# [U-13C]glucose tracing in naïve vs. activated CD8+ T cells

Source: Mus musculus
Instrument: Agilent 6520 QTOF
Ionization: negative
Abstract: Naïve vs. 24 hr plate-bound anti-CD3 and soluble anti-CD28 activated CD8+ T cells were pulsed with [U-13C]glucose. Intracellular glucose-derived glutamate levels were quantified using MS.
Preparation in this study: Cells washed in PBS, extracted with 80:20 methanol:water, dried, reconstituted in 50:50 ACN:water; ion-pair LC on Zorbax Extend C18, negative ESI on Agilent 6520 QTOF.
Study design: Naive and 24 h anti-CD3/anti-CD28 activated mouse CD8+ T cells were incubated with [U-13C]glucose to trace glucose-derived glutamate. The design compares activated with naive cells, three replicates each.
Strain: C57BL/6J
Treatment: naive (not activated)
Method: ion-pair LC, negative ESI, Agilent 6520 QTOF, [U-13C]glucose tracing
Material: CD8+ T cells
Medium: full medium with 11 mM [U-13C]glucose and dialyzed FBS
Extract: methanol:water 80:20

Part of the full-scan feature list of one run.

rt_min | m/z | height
6.35 | 1292.109 | 1.1e3
6.35 | 924.324 | 1.1e3
6.35 | 1314.429 | 1.1e3
6.36 | 1472.740 | 3.2e3
6.36 | 1167.296 | 2.6e3
6.36 | 1201.287 | 2.4e3
6.36 | 1438.738 | 2.4e3
6.36 | 725.376 | 1.3e3
6.36 | 1201.112 | 1.2e3
6.36 | 1269.101 | 1.1e3
6.36 | 1382.088 | 1.1e3
6.36 | 827.358 | 3.5e3
6.36 | 1065.313 | 3.2e3
6.36 | 1370.757 | 2.7e3
6.36 | 1337.267 | 2.2e3
6.36 | 1371.263 | 1.8e3
6.36 | 1178.126 | 1.6e3
6.36 | 1506.734 | 1.6e3
6.36 | 1439.245 | 1.6e3
6.36 | 1291.775 | 1.3e3
6.36 | 1223.789 | 1.3e3
6.36 | 1155.462 | 1.3e3
6.36 | 1337.094 | 1.3e3
6.36 | 1314.105 | 1.3e3
6.36 | 1201.440 | 1.2e3
6.36 | 1291.441 | 1.2e3
6.36 | 1574.723 | 1.1e3
6.36 | 1507.240 | 1.1e3
6.37 | 793.365 | 3.5e3
6.37 | 997.327 | 3.4e3
6.37 | 1099.305 | 3.0e3
6.37 | 1133.301 | 2.8e3
6.37 | 1235.287 | 2.1e3
6.37 | 1303.271 | 2.1e3
6.37 | 1337.255 | 2.0e3
6.37 | 1405.247 | 1.9e3
6.37 | 963.834 | 1.7e3
6.37 | 250.964 | 1.7e3
6.37 | 1473.224 | 1.5e3
6.37 | 759.867 | 1.3e3
6.37 | 1541.212 | 1.3e3
6.37 | 1337.410 | 1.3e3
6.37 | 1172.306 | 2.4e3
6.37 | 862.854 | 1.8e3
6.37 | 1274.278 | 1.8e3
6.37 | 1070.822 | 1.3e3
6.38 | 1070.324 | 2.8e3
6.38 | 1240.290 | 2.2e3
6.38 | 1206.298 | 2.1e3
6.38 | 1308.280 | 1.9e3
6.38 | 1410.262 | 1.7e3
6.38 | 1342.274 | 1.7e3
6.38 | 181.976 | 1.5e3
6.38 | 1376.268 | 1.4e3
6.38 | 1512.239 | 1.2e3
6.38 | 1206.793 | 1.2e3
6.38 | 1308.782 | 1.2e3
6.38 | 1444.256 | 1.2e3
6.38 | 1546.235 | 1.2e3
6.38 | 832.867 | 1.1e3
6.38 | 1410.762 | 1.1e3
6.38 | 1211.808 | 3.5e3
6.38 | 934.349 | 3.5e3
6.38 | 866.362 | 3.5e3
6.38 | 968.342 | 3.3e3
6.38 | 1002.335 | 3.3e3
6.38 | 1036.331 | 3.2e3
6.38 | 832.367 | 2.7e3
6.38 | 1138.309 | 2.7e3
6.38 | 1279.795 | 2.5e3
6.38 | 1104.317 | 2.5e3
6.38 | 968.847 | 1.5e3
6.38 | 1172.807 | 1.5e3
6.38 | 1104.818 | 1.4e3
6.38 | 1478.248 | 1.4e3
6.38 | 900.854 | 1.4e3
6.38 | 1206.800 | 1.4e3
6.38 | 1138.810 | 1.3e3
6.38 | 866.862 | 1.2e3
6.38 | 1274.789 | 1.1e3
6.38 | 1240.795 | 1.1e3
6.38 | 798.373 | 2.2e3
6.38 | 1347.787 | 2.1e3
6.38 | 1415.774 | 1.8e3
6.38 | 1041.840 | 1.8e3
6.38 | 1036.830 | 1.7e3
6.38 | 1002.842 | 1.5e3
6.38 | 1483.759 | 1.3e3
6.38 | 1177.822 | 1.2e3
6.39 | 905.868 | 1.5e3
6.39 | 1109.830 | 1.3e3
6.39 | 805.887 | 1.2e3
6.39 | 1076.331 | 1.1e3
6.39 | 1358.803 | 1.1e3
6.39 | 1018.865 | 3.2e3
6.39 | 1154.841 | 2.0e3
6.39 | 1222.826 | 1.8e3
6.39 | 533.930 | 1.7e3
6.39 | 1290.817 | 1.5e3
6.40 | 1086.852 | 2.9e3
6.40 | 1097.874 | 1.6e3
6.40 | 119.036 | 3.1e3
6.40 | 825.925 | 2.9e3
6.40 | 893.911 | 2.7e3
6.40 | 757.937 | 2.5e3
6.40 | 1029.886 | 2.0e3
6.40 | 154.972 | 1.8e3
6.40 | 1045.012 | 1.6e3
6.40 | 273.004 | 1.5e3
6.40 | 387.928 | 1.3e3
6.40 | 1165.859 | 1.3e3
6.40 | 589.895 | 3.4e3
6.40 | 689.950 | 2.7e3
6.40 | 621.963 | 2.7e3
6.40 | 532.934 | 2.7e3
6.40 | 600.919 | 2.6e3
6.40 | 804.881 | 2.4e3
6.40 | 553.975 | 2.3e3
6.40 | 961.899 | 2.1e3
6.40 | 485.987 | 2.0e3
6.40 | 418.000 | 1.4e3
6.40 | 591.890 | 1.1e3
6.41 | 295.064 | 2.8e3
6.41 | 183.964 | 1.4e3
6.41 | 227.078 | 1.3e3
6.41 | 227.075 | 1.2e3
6.42 | 996.820 | 1.5e3
6.42 | 263.998 | 1.5e3
6.42 | 401.925 | 1.4e3
6.42 | 240.930 | 1.4e3
6.42 | 1035.795 | 1.4e3
6.42 | 512.882 | 1.3e3
6.42 | 899.817 | 1.2e3
6.42 | 831.828 | 1.1e3
6.42 | 311.953 | 1.1e3
6.42 | 1064.805 | 1.1e3
6.43 | 537.897 | 1.5e3
6.43 | 695.857 | 1.4e3
6.43 | 967.805 | 1.3e3
6.43 | 763.839 | 1.2e3
6.43 | 1103.785 | 1.1e3
6.43 | 1024.774 | 3.0e3
6.43 | 1092.759 | 2.0e3
6.43 | 469.912 | 1.4e3
6.44 | 946.757 | 1.2e3
6.44 | 631.938 | 1.1e3
6.44 | 582.858 | 1.8e3
6.44 | 894.760 | 1.8e3
6.44 | 380.870 | 1.8e3
6.44 | 516.842 | 1.3e3
6.44 | 650.839 | 1.3e3
6.44 | 962.745 | 1.3e3
6.44 | 718.827 | 1.2e3
6.44 | 156.027 | 3.0e3
6.44 | 224.014 | 2.5e3
6.44 | 359.992 | 1.2e3
6.44 | 611.834 | 1.1e3
6.44 | 999.815 | 1.1e3
6.44 | 916.744 | 1.1e3
6.45 | 442.875 | 2.5e3
6.45 | 480.870 | 2.3e3
6.45 | 900.731 | 1.7e3
6.45 | 619.828 | 1.6e3
6.45 | 878.754 | 1.5e3
6.45 | 585.835 | 1.3e3
6.45 | 551.842 | 1.1e3
6.45 | 274.123 | 3.3e3
6.45 | 810.761 | 2.7e3
6.45 | 244.897 | 1.5e3
6.45 | 204.970 | 1.5e3
6.46 | 832.739 | 2.3e3
6.46 | 312.885 | 1.7e3
6.46 | 742.770 | 3.4e3
6.46 | 136.983 | 2.8e3
6.46 | 764.752 | 2.1e3
6.46 | 86.986 | 1.8e3
6.46 | 303.039 | 1.5e3
6.46 | 131.044 | 1.1e3
6.46 | 622.810 | 2.2e3
6.47 | 300.932 | 2.7e3
6.47 | 110.045 | 2.1e3
6.47 | 91.031 | 1.2e3
6.47 | 186.938 | 2.5e3
6.47 | 89.042 | 2.3e3
6.47 | 906.691 | 1.6e3
6.47 | 117.037 | 1.3e3
6.47 | 166.061 | 1.2e3
6.48 | 230.078 | 2.8e3
6.48 | 154.062 | 2.6e3
6.48 | 628.779 | 1.6e3
6.48 | 179.056 | 1.3e3
6.48 | 770.721 | 1.1e3
6.48 | 136.051 | 3.4e3
6.48 | 446.976 | 1.8e3
6.48 | 896.653 | 1.3e3
6.48 | 100.030 | 1.3e3
6.49 | 612.763 | 2.6e3
6.49 | 1034.991 | 2.5e3
6.49 | 806.687 | 2.2e3
6.49 | 90.019 | 1.7e3
6.49 | 379.146 | 1.3e3
6.49 | 283.259 | 1.2e3
6.49 | 260.892 | 1.2e3
6.49 | 586.780 | 1.1e3
6.49 | 583.790 | 1.1e3
6.49 | 214.933 | 3.5e3
6.49 | 380.854 | 3.3e3
6.49 | 884.713 | 2.3e3
6.49 | 868.698 | 1.9e3
6.49 | 583.798 | 1.2e3
6.49 | 1032.621 | 1.2e3
6.50 | 806.678 | 2.8e3
6.50 | 890.680 | 2.6e3
6.50 | 754.706 | 1.9e3
6.50 | 1016.603 | 1.3e3
6.50 | 1026.642 | 1.1e3
6.50 | 926.637 | 3.5e3
6.50 | 748.739 | 3.3e3
6.50 | 238.912 | 2.7e3
6.50 | 874.665 | 2.6e3
6.50 | 822.695 | 2.3e3
6.50 | 578.779 | 1.7e3
6.50 | 575.789 | 1.3e3
6.50 | 533.785 | 1.2e3
6.50 | 844.672 | 1.2e3
6.51 | 822.687 | 2.5e3
6.51 | 852.681 | 2.3e3
6.51 | 1068.583 | 2.1e3
6.51 | 288.886 | 2.0e3
6.51 | 675.804 | 1.6e3
6.51 | 274.887 | 1.2e3
6.51 | 146.946 | 1.2e3
6.51 | 975.623 | 1.2e3
6.51 | 604.756 | 1.1e3
6.51 | 964.632 | 2.4e3
6.51 | 948.627 | 2.4e3
6.51 | 582.773 | 2.1e3
6.51 | 773.705 | 1.8e3
6.51 | 1046.596 | 1.7e3
6.51 | 686.786 | 1.5e3
6.51 | 833.684 | 1.5e3
6.51 | 593.845 | 1.4e3
6.51 | 638.758 | 1.4e3
6.51 | 541.795 | 1.3e3
6.51 | 567.783 | 1.3e3
6.51 | 451.822 | 1.2e3
6.51 | 590.786 | 1.2e3
6.51 | 688.757 | 1.2e3
6.51 | 691.740 | 3.0e3
6.51 | 631.763 | 2.9e3
6.51 | 702.731 | 2.4e3
6.51 | 511.802 | 2.2e3
6.51 | 713.724 | 1.8e3
6.51 | 615.828 | 1.6e3
6.51 | 746.779 | 1.6e3
6.51 | 649.748 | 1.5e3
6.51 | 568.796 | 1.4e3
6.51 | 817.743 | 1.3e3
6.51 | 496.809 | 1.3e3
6.51 | 720.728 | 1.2e3
6.51 | 724.710 | 1.2e3
6.51 | 915.644 | 1.1e3
6.51 | 462.813 | 1.1e3
6.51 | 1035.600 | 1.1e3
6.51 | 757.769 | 1.1e3
6.51 | 828.721 | 1.1e3
6.52 | 1002.629 | 3.0e3
6.52 | 489.819 | 3.0e3
6.52 | 942.648 | 2.8e3
6.52 | 751.718 | 2.4e3
6.52 | 571.783 | 2.4e3
6.52 | 871.678 | 2.3e3
6.52 | 1024.613 | 2.2e3
6.52 | 811.697 | 2.1e3
6.52 | 340.858 | 1.6e3
6.52 | 893.662 | 1.5e3
6.52 | 593.760 | 1.4e3
6.52 | 1062.612 | 1.3e3
6.52 | 604.839 | 1.3e3
6.52 | 1084.593 | 1.1e3
6.52 | 746.766 | 1.1e3
6.52 | 729.737 | 3.6e3
6.52 | 849.696 | 3.3e3
6.52 | 789.716 | 3.3e3
6.52 | 980.645 | 3.2e3
6.52 | 467.836 | 2.8e3
6.52 | 920.664 | 2.7e3
6.52 | 1100.605 | 2.3e3
6.52 | 991.638 | 2.2e3
6.52 | 931.658 | 2.0e3
6.52 | 1122.591 | 1.9e3
6.52 | 953.638 | 1.8e3
6.52 | 1040.623 | 1.7e3
6.52 | 1051.615 | 1.6e3
6.52 | 1013.623 | 1.6e3
6.52 | 1160.586 | 1.5e3
6.52 | 1111.593 | 1.2e3
6.52 | 1144.570 | 1.2e3
6.52 | 893.343 | 1.2e3
6.53 | 898.686 | 3.4e3
6.53 | 778.725 | 3.3e3
6.53 | 1078.621 | 3.1e3
6.53 | 1018.640 | 2.7e3
6.53 | 969.655 | 2.6e3
6.53 | 909.676 | 2.5e3
6.53 | 1029.635 | 1.9e3
6.53 | 878.693 | 1.7e3
6.53 | 1198.578 | 1.7e3
6.53 | 1089.607 | 1.6e3
6.53 | 1138.601 | 1.5e3
6.53 | 222.047 | 1.5e3
6.53 | 1149.592 | 1.4e3
6.53 | 911.345 | 1.3e3
6.53 | 951.338 | 1.2e3
6.53 | 918.674 | 1.2e3
6.53 | 1220.562 | 1.2e3
6.53 | 577.805 | 1.1e3
6.53 | 1171.576 | 1.1e3
6.53 | 806.042 | 1.1e3
6.53 | 1007.650 | 3.3e3
6.53 | 1067.629 | 2.7e3
6.53 | 698.758 | 1.5e3
6.53 | 1089.297 | 1.4e3
6.53 | 864.036 | 1.4e3
6.53 | 1129.285 | 1.3e3
6.53 | 983.994 | 1.1e3
6.53 | 818.725 | 1.1e3
6.53 | 856.719 | 1.2e3
6.53 | 218.936 | 1.2e3
6.54 | 218.933 | 1.2e3
6.54 | 1020.028 | 3.5e3
6.54 | 1060.016 | 3.2e3
6.54 | 675.797 | 2.6e3
6.54 | 735.778 | 1.9e3
6.54 | 615.818 | 1.9e3
6.54 | 292.928 | 1.6e3
6.54 | 664.807 | 1.3e3
6.55 | 178.941 | 3.4e3
6.55 | 316.914 | 2.2e3
6.55 | 724.791 | 1.3e3
6.55 | 132.945 | 1.8e3
6.56 | 1056.643 | 3.1e3
6.56 | 876.701 | 2.6e3
6.56 | 996.660 | 2.3e3
6.56 | 281.047 | 1.9e3
6.56 | 1067.628 | 1.4e3
6.56 | 969.335 | 1.2e3
6.56 | 767.735 | 2.4e3
6.56 | 827.716 | 2.0e3
6.56 | 1007.654 | 1.8e3
6.56 | 947.677 | 1.8e3
6.56 | 467.839 | 1.3e3
6.56 | 1018.641 | 1.2e3
6.56 | 1078.625 | 1.1e3
6.57 | 647.776 | 3.5e3
6.57 | 538.807 | 3.3e3
6.57 | 707.755 | 2.9e3
6.57 | 958.665 | 2.3e3
6.57 | 609.778 | 2.2e3
6.57 | 778.724 | 2.1e3
6.57 | 669.756 | 1.9e3
6.57 | 898.680 | 1.7e3
6.57 | 887.693 | 1.7e3
6.57 | 849.697 | 1.5e3
6.57 | 420.145 | 1.4e3
6.57 | 91.031 | 1.2e3
6.57 | 587.797 | 3.4e3
6.57 | 544.953 | 3.1e3
6.57 | 860.685 | 3.0e3
6.57 | 238.911 | 2.9e3
6.57 | 658.765 | 2.5e3
6.57 | 882.669 | 2.2e3
6.57 | 549.800 | 2.1e3
6.57 | 110.045 | 1.6e3
6.57 | 340.859 | 1.6e3
6.57 | 789.718 | 1.6e3
6.57 | 729.738 | 1.6e3
6.57 | 980.647 | 1.5e3
6.57 | 969.654 | 1.1e3
6.57 | 571.783 | 1.1e3
6.57 | 642.751 | 3.5e3
6.57 | 566.935 | 3.0e3
6.57 | 522.792 | 2.8e3
6.57 | 61.989 | 2.4e3
6.57 | 186.938 | 2.4e3
6.57 | 230.077 | 2.1e3
6.57 | 664.733 | 1.7e3
6.57 | 187.079 | 1.6e3
6.57 | 402.833 | 1.4e3
6.57 | 165.959 | 1.2e3
6.58 | 136.051 | 2.9e3
6.58 | 154.062 | 2.0e3
6.58 | 784.692 | 1.8e3
6.58 | 904.653 | 1.4e3
6.58 | 544.773 | 1.3e3
6.58 | 215.033 | 2.8e3
6.58 | 186.942 | 1.8e3
6.58 | 260.892 | 1.7e3
6.58 | 248.071 | 1.6e3
6.58 | 680.749 | 1.4e3
